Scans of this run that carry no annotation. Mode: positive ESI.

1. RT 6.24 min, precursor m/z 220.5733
105.0341 [100] 106.0389 [18] 112.9930 [6] 117.0205 [7] 151.9731 [6] 160.9919 [33] 161.0257 [10] 161.0988 [6] 161.9979 [6] 162.0642 [6] 163.0796 [18] 179.0013 [26] 183.1334 [6] 191.0659 [8] 197.0132 [22] 198.0317 [6] 200.0590 [8] 200.0831 [9] 209.0668 [80] 209.0965 [6] 210.0712 [10] 211.0676 [10] 212.9870 [9] 215.0239 [29] 218.0725 [28] 219.0401 [7]

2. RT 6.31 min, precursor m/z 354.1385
83.0921 [21] 104.8499 [13] 105.0336 [87] 106.0401 [11] 133.1075 [13] 153.1048 [16] 163.0748 [60] 164.0815 [18] 165.0746 [13] 175.1346 [14] 178.9998 [15] 204.0612 [18] 226.1989 [13] 233.0498 [11] 248.9837 [11] 253.0851 [23] 254.2401 [15] 263.0981 [11] 267.0419 [13] 281.1038 [18] 285.0510 [11] 293.1190 [38] 294.1238 [31] 295.1931 [11] 299.0760 [11] 306.0026 [11] 325.0992 [11] 331.3057 [28] 333.1939 [17] 333.6953 [15] 336.1914 [11] 339.3521 [12] 340.1950 [12] 343.1129 [15] 354.1362 [100]

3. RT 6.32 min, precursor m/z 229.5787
99.0429 [38] 105.0348 [69] 106.0360 [60] 107.0457 [25] 130.1240 [27] 135.0366 [34] 141.0538 [8] 149.0580 [26] 160.9890 [39] 163.0735 [79] 168.8329 [6] 173.8661 [20] 178.9998 [22] 179.9987 [47] 193.0217 [52] 194.0534 [34] 197.0143 [23] 197.1064 [47] 207.0542 [32] 209.0644 [100] 211.1048 [47] 213.1898 [35] 214.9205 [38] 215.0208 [39] 226.9501 [45]

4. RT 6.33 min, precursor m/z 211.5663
105.0315 [100] 112.9696 [7] 115.0053 [9] 117.0376 [8] 123.0406 [7] 139.0164 [9] 139.1172 [9] 149.0570 [35] 150.0606 [10] 156.1657 [7] 160.9876 [17] 163.0771 [20] 169.1225 [8] 175.0006 [8] 178.9992 [19] 181.0620 [12] 183.9170 [8] 188.9718 [12] 191.0794 [8] 192.1086 [10] 195.1185 [8] 195.1768 [13] 197.0125 [19] 200.0595 [11] 201.0703 [9] 209.0623 [12] 209.1337 [12]

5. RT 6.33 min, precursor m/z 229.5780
99.0489 [29] 105.0348 [97] 109.0276 [29] 117.0010 [45] 160.1034 [44] 161.9932 [27] 163.0654 [27] 164.0825 [21] 171.0308 [39] 179.0036 [34] 183.1009 [26] 187.1804 [22] 188.1255 [14] 197.0131 [72] 209.0650 [100] 212.1288 [33] 215.0208 [33] 218.0801 [23] 218.8736 [14] 226.0705 [27]

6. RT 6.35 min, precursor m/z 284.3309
90.8671 [2] 95.0864 [2] 105.0385 [3] 111.1156 [4] 139.0211 [3] 141.1295 [3] 155.0819 [2] 163.0756 [3] 163.1507 [3] 187.1125 [2] 188.0683 [2] 197.1345 [2] 205.9915 [2] 213.1174 [2] 214.1287 [3] 215.0607 [2] 222.1360 [2] 227.0522 [2] 237.2114 [3] 247.2413 [3] 265.2051 [2] 267.1703 [3] 267.1748 [2] 268.2899 [4] 271.7038 [2] 272.9900 [3] 273.1050 [3] 284.3320 [100]

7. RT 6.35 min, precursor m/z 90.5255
79.0167 [100] 88.0211 [68] 88.5172 [54] 90.5225 [59]

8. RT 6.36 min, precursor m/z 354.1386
88.0408 [19] 97.1055 [18] 99.0608 [18] 105.0329 [54] 109.0982 [18] 124.0904 [22] 129.0672 [17] 149.0606 [16] 158.1522 [25] 163.0742 [100] 209.0676 [18] 232.1040 [22] 243.0900 [16] 247.0490 [16] 259.1722 [16] 279.0578 [21] 285.0681 [18] 293.1134 [20] 295.1729 [17] 296.1541 [17] 307.1901 [21] 311.0702 [20] 311.3017 [16] 316.1437 [19] 331.0930 [14] 331.2984 [27] 333.1910 [14] 335.3101 [19] 345.2378 [22] 352.2588 [23]

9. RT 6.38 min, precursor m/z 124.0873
100.0333 [9] 124.0871 [100]

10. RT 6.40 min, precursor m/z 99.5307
79.5176 [87] 96.5264 [100] 96.8998 [69]

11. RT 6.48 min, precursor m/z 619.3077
177.1138 [5] 193.1159 [6] 195.0909 [5] 214.2306 [7] 221.1385 [6] 223.1298 [5] 235.1308 [7] 275.1888 [5] 310.2363 [5] 320.2115 [6] 337.1077 [20] 338.1050 [13] 339.1109 [5] 341.1606 [5] 348.1513 [5] 363.2809 [5] 365.1439 [8] 381.1000 [5] 383.1754 [5] 391.2975 [5] 395.1787 [7] 423.1393 [6] 427.2965 [7] 457.3398 [5] 462.8154 [5] 480.1869 [6] 500.3578 [5] 501.3625 [5] 526.3104 [5] 539.4160 [14] 581.2889 [5] 581.4172 [5] 596.6796 [5] 611.3676 [6] 617.4243 [18] 619.3085 [100]

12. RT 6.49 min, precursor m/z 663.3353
136.1179 [5] 159.1063 [7] 169.0992 [6] 181.1102 [5] 211.0559 [5] 236.2173 [6] 262.2154 [7] 265.1533 [5] 272.1694 [5] 292.1542 [7] 298.2345 [6] 313.2024 [5] 322.1320 [6] 343.2679 [7] 345.0457 [6] 353.2707 [5] 365.1305 [12] 366.1390 [7] 367.1495 [8] 375.7086 [7] 379.1424 [6] 409.0667 [5] 415.1873 [7] 423.3192 [7] 423.7570 [7] 451.2130 [6] 468.6893 [6] 520.8148 [5] 523.3633 [5] 543.3835 [16] 562.4321 [5] 583.4404 [5] 639.9207 [6] 646.9459 [5] 661.4431 [26] 663.3344 [100]

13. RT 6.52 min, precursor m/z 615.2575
117.0892 [4] 125.1001 [4] 133.0859 [3] 167.0448 [4] 171.1217 [4] 183.9897 [4] 195.1184 [3] 263.2561 [4] 283.2213 [3] 291.2270 [3] 292.1234 [3] 298.7427 [3] 300.2049 [4] 319.2209 [5] 335.2589 [4] 336.1331 [3] 337.1061 [100] 337.1910 [6] 338.1095 [18] 363.1176 [4] 365.1345 [4] 368.3723 [3] 379.1517 [3] 432.3609 [3] 433.3670 [3] 496.2556 [4] 513.2781 [5] 518.8606 [4] 521.4316 [4] 535.1313 [3] 556.2109 [3] 557.6231 [3] 558.2524 [3] 593.3665 [4] 596.4459 [4] 612.3555 [3]

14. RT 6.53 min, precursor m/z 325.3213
109.0961 [19] 125.0934 [18] 148.9949 [18] 154.1670 [15] 163.1491 [14] 173.1250 [15] 195.0796 [20] 196.0221 [18] 223.2008 [13] 225.0999 [14] 229.0306 [20] 230.0788 [18] 237.9651 [22] 239.1873 [14] 251.1153 [15] 260.1908 [18] 261.1506 [17] 262.8682 [15] 265.0981 [13] 265.2470 [18] 266.2614 [20] 266.8880 [13] 282.3052 [19] 285.0712 [17] 285.2861 [13] 286.0993 [23] 287.1596 [13] 303.0294 [11] 303.0848 [11] 304.0408 [12] 308.1593 [13] 309.0150 [14] 309.1234 [11] 311.7611 [24] 315.6700 [13] 325.3239 [100]

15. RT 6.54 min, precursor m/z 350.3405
97.1015 [11] 99.1180 [14] 110.8557 [10] 113.1344 [8] 123.1176 [13] 127.1497 [10] 132.0566 [7] 151.1002 [13] 175.0661 [17] 185.0807 [18] 211.0671 [8] 211.1364 [10] 218.2560 [9] 224.1939 [12] 227.1088 [14] 230.1390 [12] 233.0709 [11] 239.2210 [10] 246.8642 [8] 251.1498 [11] 269.9987 [12] 275.2324 [9] 277.0947 [7] 289.0661 [8] 300.1151 [13] 300.8044 [16] 303.2923 [13] 315.1824 [7] 321.3215 [9] 333.1650 [9] 333.2050 [12] 334.3163 [8] 341.1819 [10] 348.1507 [11] 348.8261 [9] 350.3389 [100]

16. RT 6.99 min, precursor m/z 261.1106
126.0871 [12] 143.9922 [9] 159.0585 [10] 160.9901 [8] 161.0657 [4] 183.2085 [8] 184.0976 [5] 186.0098 [14] 189.1029 [7] 191.1507 [11] 198.1041 [7] 205.0109 [3] 226.1122 [10] 230.1458 [10] 243.2261 [7] 251.0397 [9] 261.1135 [100]

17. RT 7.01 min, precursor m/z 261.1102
85.0629 [18] 85.0959 [12] 114.9008 [9] 146.9272 [1] 147.1201 [9] 172.0932 [3] 213.0505 [10] 217.1034 [9] 241.1315 [15] 245.2396 [8] 248.0904 [12] 251.0681 [16] 257.1754 [8] 259.1144 [10] 261.1097 [100]

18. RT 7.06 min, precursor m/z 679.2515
166.0905 [5] 177.1244 [5] 217.0363 [4] 226.9595 [4] 233.0714 [7] 240.1049 [8] 246.8929 [5] 249.2163 [5] 253.0571 [4] 261.1285 [5] 296.9006 [5] 312.2568 [6] 327.1653 [6] 331.6904 [9] 337.1056 [60] 338.1004 [6] 340.1662 [5] 360.3312 [5] 363.0953 [6] 365.1372 [100] 365.7559 [5] 366.1379 [35] 368.1444 [6] 374.9038 [7] 375.7166 [6] 377.7696 [8] 382.6815 [5] 383.1211 [5] 385.2020 [5] 484.7726 [5] 485.2542 [4] 489.1248 [6] 607.2357 [4] 658.3337 [4] 665.3718 [5] 677.4777 [36]

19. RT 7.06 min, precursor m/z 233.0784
87.0415 [24] 87.0586 [20] 105.0313 [14] 107.0089 [15] 133.9646 [15] 135.0831 [20] 165.0825 [18] 172.0968 [38] 173.1009 [12] 176.1045 [9] 179.0028 [11] 187.0500 [16] 188.0929 [13] 189.0130 [17] 189.0485 [11] 190.1216 [9] 215.0171 [4] 216.0211 [9] 233.0806 [100]

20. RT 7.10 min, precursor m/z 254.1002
87.0452 [29] 88.0464 [12] 95.0835 [14] 99.0805 [15] 105.0332 [12] 109.1044 [14] 139.0515 [17] 140.1132 [11] 161.0607 [12] 163.0724 [13] 167.1451 [10] 167.1888 [9] 172.0975 [100] 172.1246 [13] 172.1637 [4] 173.1054 [11] 194.0812 [7] 196.1056 [15] 199.1241 [13] 204.8772 [7] 212.2069 [14] 217.1942 [5] 220.0280 [6] 232.8223 [9] 237.2174 [10] 241.1655 [13] 245.0591 [13] 248.0905 [5] 252.1751 [14] 254.1030 [68]

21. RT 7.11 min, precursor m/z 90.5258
79.0164 [41] 88.0240 [100] 88.0464 [14] 88.9817 [31]

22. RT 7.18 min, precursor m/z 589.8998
97.1095 [25] 133.0854 [100] 143.0753 [29] 166.0879 [25] 177.1085 [30] 188.0956 [29] 211.1369 [21] 221.1445 [23] 235.1552 [26] 254.1018 [26] 261.0803 [27] 267.1580 [23] 275.1988 [24] 298.1523 [23] 304.0274 [22] 312.2497 [20] 314.1075 [19] 319.2411 [27] 328.2702 [23] 335.2229 [20] 337.0973 [19] 339.1109 [20] 340.7017 [22] 350.2803 [24] 356.2832 [40] 385.2446 [22] 397.2032 [27] 472.3251 [27] 480.8086 [23] 483.2726 [48] 525.2756 [20] 581.4070 [21] 581.8827 [36] 582.3787 [23] 587.4156 [39] 587.9169 [22]

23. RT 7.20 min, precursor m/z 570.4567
89.0604 [26] 99.1143 [15] 117.0872 [14] 131.0627 [16] 133.0869 [44] 166.0854 [24] 172.1021 [16] 173.0965 [17] 177.1128 [18] 221.1369 [15] 232.1250 [15] 254.0971 [22] 261.1160 [15] 285.2765 [17] 293.2225 [15] 307.1555 [14] 311.2493 [19] 324.1766 [14] 335.1539 [14] 337.1060 [100] 340.1186 [16] 342.7048 [15] 365.1423 [18] 371.2379 [22] 402.1639 [16] 433.3305 [22] 461.2601 [14] 505.5875 [16] 553.4340 [17] 554.4292 [18] 559.3695 [34] 559.8649 [14] 567.8928 [23] 568.3911 [22] 568.9081 [17] 570.4563 [57]

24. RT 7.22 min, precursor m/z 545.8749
87.0605 [17] 89.0212 [17] 89.0593 [20] 111.1115 [18] 133.0887 [22] 144.0783 [22] 177.1138 [24] 188.1027 [24] 199.0991 [19] 217.1389 [18] 221.1344 [31] 232.1322 [21] 233.0799 [17] 237.1442 [19] 244.1638 [20] 254.1462 [23] 265.1761 [17] 276.1595 [21] 287.1466 [19] 296.8184 [20] 311.1440 [18] 337.1049 [100] 392.2815 [20] 422.2238 [19] 425.2278 [20] 428.3165 [20] 437.4707 [20] 439.7493 [20] 477.2943 [18] 482.9489 [26] 493.5406 [26] 537.3655 [27] 537.9182 [21] 543.3982 [20] 544.3235 [19] 545.8760 [39]

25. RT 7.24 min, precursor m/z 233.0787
87.0416 [13] 99.0192 [13] 105.0361 [14] 105.0516 [4] 106.0464 [12] 107.0458 [16] 112.0881 [11] 133.9875 [11] 164.1436 [12] 172.0962 [37] 173.1016 [10] 187.1451 [11] 217.1094 [8] 221.9433 [11] 233.0801 [100]

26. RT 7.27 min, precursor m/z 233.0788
87.0439 [46] 88.0333 [7] 105.0332 [23] 133.9645 [5] 140.9853 [17] 142.1184 [11] 148.0040 [14] 149.9356 [11] 152.1102 [15] 155.1115 [19] 158.0171 [20] 160.1511 [2] 172.0964 [100] 173.0988 [10] 188.0900 [17] 197.1287 [17] 217.0975 [12] 233.0805 [79]

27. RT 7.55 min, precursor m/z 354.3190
77.0060 [40] 97.0467 [34] 99.0646 [40] 101.0414 [25] 104.0614 [27] 110.0492 [25] 113.0689 [32] 117.0741 [31] 121.0702 [27] 127.0758 [37] 135.0909 [45] 145.1061 [55] 147.0911 [25] 149.1008 [41] 163.0830 [45] 167.1836 [28] 193.1378 [42] 224.0987 [38] 227.1838 [36] 230.1427 [37] 233.0832 [38] 254.0982 [31] 256.1020 [33] 256.1720 [34] 261.2373 [32] 269.1370 [28] 280.1213 [25] 290.2540 [29] 295.2875 [42] 301.2012 [27] 313.2909 [44] 331.3046 [100] 332.3033 [88] 333.3041 [30] 336.2898 [26] 354.3180 [81]

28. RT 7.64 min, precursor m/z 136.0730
106.0668 [21] 108.0685 [22] 117.9587 [25] 136.0757 [100]

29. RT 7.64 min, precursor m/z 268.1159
92.9255 [37] 98.9856 [69] 101.0617 [56] 102.0633 [45] 111.1135 [53] 123.0759 [55] 129.9564 [38] 135.1153 [63] 151.0772 [66] 156.0788 [41] 157.0266 [30] 171.1479 [67] 172.0946 [57] 176.1228 [53] 185.1513 [51] 186.1121 [86] 187.1805 [43] 190.1270 [56] 197.0703 [44] 201.1268 [35] 204.1352 [81] 208.0970 [37] 210.8075 [63] 211.1339 [58] 211.2119 [42] 212.1491 [87] 228.7991 [70] 229.2294 [30] 240.0431 [47] 249.1408 [41] 251.1785 [47] 251.2406 [36] 252.2289 [64] 253.1233 [46] 258.7563 [45] 268.1194 [100]

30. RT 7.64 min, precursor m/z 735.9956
117.0893 [19] 124.0774 [20] 133.0871 [36] 155.1017 [25] 166.0878 [23] 177.1164 [23] 210.1153 [25] 247.2458 [29] 254.1519 [23] 279.2072 [19] 287.6992 [19] 311.3508 [18] 337.1018 [21] 338.1119 [22] 365.1388 [21] 365.8089 [28] 395.2757 [21] 455.3392 [23] 465.2436 [25] 480.2347 [18] 486.3470 [20] 571.4122 [24] 571.8209 [25] 604.4263 [20] 612.8972 [19] 623.3566 [22] 624.8566 [22] 630.3555 [20] 724.9918 [29] 725.9932 [23] 727.9727 [20] 733.2270 [20] 733.5147 [50] 734.0139 [44] 734.4442 [25] 735.9947 [100]

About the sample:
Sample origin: Homo sapiens
Acquired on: maXis (Bruker Daltonics maXis series)
Preparation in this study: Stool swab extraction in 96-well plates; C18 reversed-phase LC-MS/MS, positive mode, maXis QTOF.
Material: human stool
Project: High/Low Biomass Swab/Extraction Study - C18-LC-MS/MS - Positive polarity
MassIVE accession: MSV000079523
